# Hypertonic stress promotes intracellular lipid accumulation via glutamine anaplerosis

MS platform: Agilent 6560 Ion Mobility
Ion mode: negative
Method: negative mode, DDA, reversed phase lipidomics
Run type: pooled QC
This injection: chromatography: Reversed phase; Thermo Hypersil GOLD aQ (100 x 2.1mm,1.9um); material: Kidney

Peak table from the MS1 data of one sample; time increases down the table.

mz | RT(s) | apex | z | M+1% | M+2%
527.023 | 1311 | 3.6e3 | - | - | -
865.054 | 1311 | 3.5e3 | - | - | -
369.004 | 1311 | 5.0e3 | - | - | -
693.037 | 1311 | 4.7e3 | - | - | -
301.006 | 1311 | 4.4e3 | - | - | -
637.025 | 1311 | 3.8e3 | - | - | -
821.048 | 1311 | 3.8e3 | - | - | -
705.037 | 1311 | 3.8e3 | - | - | -
471.013 | 1311 | 3.8e3 | - | - | -
655.037 | 1311 | 3.6e3 | - | - | -
805.048 | 1311 | 3.5e3 | - | - | -
483.014 | 1312 | 4.6e3 | - | - | -
441.004 | 1312 | 4.3e3 | - | - | -
429.010 | 1312 | 4.0e3 | - | - | -
337.004 | 1312 | 3.7e3 | - | - | -
333.007 | 1313 | 5.1e3 | - | - | -
811.047 | 1313 | 4.1e3 | - | - | -
268.999 | 1313 | 4.1e3 | - | - | -
274.997 | 1313 | 4.0e3 | - | - | -
887.055 | 1313 | 3.8e3 | - | - | -
603.030 | 1313 | 3.7e3 | - | - | -
475.018 | 1313 | 3.7e3 | - | - | -
286.997 | 1314 | 5.2e3 | - | - | -
345.009 | 1314 | 3.8e3 | - | - | -
541.026 | 1314 | 3.7e3 | - | - | -
299.000 | 1314 | 3.7e3 | - | - | -
401.008 | 1315 | 5.4e3 | - | - | -
431.014 | 1315 | 4.6e3 | - | - | -
495.019 | 1315 | 4.4e3 | - | - | -
501.020 | 1315 | 3.9e3 | - | - | -
581.026 | 1315 | 3.8e3 | - | - | -
451.017 | 1315 | 3.7e3 | - | - | -
645.034 | 1315 | 3.6e3 | - | - | -
403.012 | 1315 | 4.3e3 | - | - | -
381.009 | 1315 | 4.1e3 | - | - | -
317.004 | 1315 | 3.7e3 | - | - | -
323.009 | 1316 | 5.3e3 | - | - | -
655.030 | 1316 | 4.3e3 | - | - | -
641.034 | 1316 | 3.7e3 | - | - | -
439.013 | 1316 | 3.6e3 | - | - | -
605.027 | 1316 | 3.5e3 | - | - | -
623.030 | 1316 | 3.5e3 | - | - | -
433.013 | 1317 | 4.5e3 | - | - | -
551.026 | 1317 | 4.4e3 | - | - | -
385.012 | 1317 | 4.2e3 | - | - | -
561.027 | 1317 | 4.2e3 | - | - | -
375.008 | 1317 | 4.1e3 | - | - | -
529.023 | 1317 | 4.0e3 | - | - | -
745.046 | 1317 | 4.0e3 | - | - | -
597.029 | 1317 | 3.8e3 | - | - | -
829.049 | 1317 | 3.6e3 | - | - | -
587.032 | 1317 | 3.6e3 | - | - | -
511.021 | 1317 | 3.6e3 | - | - | -
563.027 | 1317 | 3.6e3 | - | - | -
629.032 | 1318 | 4.2e3 | - | - | -
533.024 | 1318 | 4.0e3 | - | - | -
443.014 | 1318 | 3.8e3 | - | - | -
717.040 | 1318 | 3.6e3 | - | - | -
359.001 | 1319 | 6.0e3 | - | - | -
371.010 | 1319 | 4.5e3 | - | - | -
481.017 | 1319 | 4.3e3 | - | - | -
625.032 | 1319 | 4.1e3 | - | - | -
264.991 | 1319 | 4.0e3 | - | - | -
509.020 | 1319 | 3.7e3 | - | - | -
553.030 | 1319 | 3.7e3 | - | - | -
781.042 | 1319 | 3.6e3 | - | - | -
851.050 | 1319 | 3.5e3 | - | - | -
325.185 | 1320 | 4.5e3 | - | - | -
397.016 | 1320 | 4.0e3 | - | - | -
647.034 | 1320 | 3.9e3 | - | - | -
379.006 | 1320 | 3.5e3 | - | - | -
833.051 | 1320 | 3.9e3 | - | - | -
653.036 | 1320 | 3.6e3 | - | - | -
391.005 | 1321 | 5.7e3 | - | - | -
339.007 | 1321 | 5.1e3 | - | - | -
477.021 | 1321 | 4.8e3 | - | - | -
367.006 | 1321 | 3.9e3 | - | - | -
397.009 | 1321 | 3.9e3 | - | - | -
641.037 | 1321 | 3.8e3 | - | - | -
383.012 | 1322 | 5.2e3 | - | - | -
697.043 | 1322 | 4.0e3 | - | - | -
651.033 | 1322 | 4.0e3 | - | - | -
525.025 | 1322 | 3.8e3 | - | - | -
543.027 | 1322 | 3.6e3 | - | - | -
273.013 | 1322 | 4.2e3 | - | - | -
244.995 | 1322 | 3.7e3 | - | - | -
381.007 | 1323 | 4.7e3 | - | - | -
451.005 | 1323 | 4.5e3 | - | - | -
435.012 | 1323 | 4.3e3 | - | - | -
180.990 | 1323 | 4.1e3 | - | - | -
262.995 | 1323 | 3.7e3 | - | - | -
723.040 | 1323 | 3.7e3 | - | - | -
585.028 | 1323 | 3.5e3 | - | - | -
323.012 | 1324 | 4.9e3 | - | - | -
635.037 | 1324 | 3.8e3 | - | - | -
657.036 | 1324 | 3.8e3 | - | - | -
643.040 | 1324 | 3.6e3 | - | - | -
269.001 | 1325 | 5.3e3 | - | - | -
519.023 | 1325 | 4.6e3 | - | - | -
359.004 | 1325 | 4.4e3 | - | - | -
